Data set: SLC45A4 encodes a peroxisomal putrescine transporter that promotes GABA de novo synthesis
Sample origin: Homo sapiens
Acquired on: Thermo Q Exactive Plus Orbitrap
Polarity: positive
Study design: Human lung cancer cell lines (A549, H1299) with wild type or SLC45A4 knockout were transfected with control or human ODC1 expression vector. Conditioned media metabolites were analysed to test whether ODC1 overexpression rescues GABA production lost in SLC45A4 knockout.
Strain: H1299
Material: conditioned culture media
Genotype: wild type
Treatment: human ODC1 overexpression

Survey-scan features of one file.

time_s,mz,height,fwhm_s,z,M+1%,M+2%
125,685.849,6.1e4,4,-,-,-
125,556.886,5.8e4,2,-,-,-
125,616.942,5.4e4,7,-,-,-
125,599.916,5.3e4,5,-,-,-
125,116.107,5.1e4,22,-,-,-
126,595.914,1.0e5,6,-,-,-
126,183.062,7.0e4,67,-,-,-
126,593.904,5.8e4,6,-,-,-
126,210.019,4.4e4,46,-,-,-
126,141.066,4.4e4,8,-,-,-
126,610.932,1.4e5,4,-,-,-
126,206.078,1.4e5,70,-,-,-
126,613.943,5.5e4,6,-,-,-
126,258.030,5.3e4,51,-,-,-
126,302.196,4.6e4,10,-,-,-
126,167.049,1.5e5,67,-,-,-
126,580.910,1.3e5,5,-,-,-
126,298.186,7.5e4,24,-,-,-
126,248.170,6.6e4,80,-,-,-
126,205.994,5.1e4,63,-,-,-
126,583.896,4.6e4,2,-,-,-
127,222.005,2.5e5,63,-,-,-
127,127.123,5.6e4,143,-,-,-
127,591.938,1.2e5,7,1,35,-
127,158.013,5.0e4,67,-,-,-
127,206.028,4.9e4,34,-,-,-
128,101.108,1.8e5,46,-,-,-
128,253.045,5.5e4,63,-,-,-
129,219.110,7.2e4,63,-,-,-
129,184.057,6.9e4,27,-,-,-
130,200.034,1.3e5,63,-,-,-
130,140.068,5.2e4,62,-,-,-
130,184.046,6.5e4,66,-,-,-
130,146.019,5.1e4,62,-,-,-
131,115.123,1.1e5,18,-,-,-
131,281.096,6.7e4,7,-,-,-
132,218.034,4.3e4,16,-,-,-
133,474.793,4.7e4,7,-,-,-
133,216.028,1.2e5,65,-,-,-
133,166.052,1.1e5,69,-,-,-
134,166.055,5.6e4,64,-,-,-
134,694.924,1.1e5,9,-,-,-
135,496.304,1.4e5,9,2,48,-
135,474.291,1.2e5,8,-,-,-
135,518.318,2.0e5,9,2,57,-
135,672.409,1.8e5,15,1,36,-
135,716.435,1.1e5,14,-,-,-
135,760.461,5.9e4,6,-,-,-
135,596.916,4.7e4,4,-,-,-
135,799.766,4.7e4,4,-,-,-
135,540.331,2.3e5,11,2,49,-
135,599.916,4.6e4,5,-,-,-
135,312.165,4.5e4,12,-,-,-
136,650.396,2.4e5,14,2,74,-
136,672.911,1.3e5,12,-,-,-
136,124.024,5.1e4,55,-,-,-
136,126.066,4.7e4,5,-,-,-
136,95.025,4.6e4,6,-,-,-
137,694.422,1.4e5,14,1,41,-
137,88.022,8.1e4,246,-,-,-
137,600.923,4.7e4,5,-,-,-
137,218.007,4.7e4,19,-,-,-
137,488.395,5.8e4,120,-,-,-
137,452.278,5.8e4,9,-,-,-
137,218.023,5.2e4,61,-,-,-
137,716.937,7.6e4,15,-,-,-
137,280.954,7.1e4,61,-,-,-
137,203.934,5.4e4,58,-,-,-
138,167.093,1.9e5,7,-,-,-
138,368.425,4.4e4,9,-,-,-
140,134.060,6.5e4,10,-,-,-
140,232.023,6.2e4,71,-,-,-
140,180.979,7.3e4,62,-,-,-
140,192.138,5.2e4,25,-,-,-
140,738.448,8.0e4,14,-,-,-
141,242.023,1.2e5,69,-,-,-
141,430.265,5.2e4,15,-,-,-
141,223.058,6.3e4,66,-,-,-
142,241.973,5.9e4,62,-,-,-
142,239.978,1.5e5,63,-,-,-
142,199.999,8.1e4,67,-,-,-
142,368.265,4.4e4,6,-,-,-
143,540.890,1.5e5,7,-,-,-
143,738.950,5.9e4,11,-,-,-
143,213.160,4.7e4,15,-,-,-
143,612.941,1.9e5,5,1,46,-
143,495.869,1.1e5,4,-,-,-
143,593.905,1.1e5,4,-,-,-
143,577.872,1.0e5,8,-,-,-
143,617.887,9.5e4,4,-,-,-
143,685.849,6.8e4,6,-,-,-
143,799.765,5.3e4,3,-,-,-
143,564.890,4.4e4,4,-,-,-
144,550.915,2.3e5,5,-,-,-
144,610.932,2.0e5,5,1,29,-
144,574.912,2.0e5,5,-,-,-
144,591.938,1.9e5,4,1,26,69
144,573.912,1.5e5,5,-,-,-
144,478.861,1.5e5,5,-,-,-
144,567.942,1.4e5,6,-,-,-
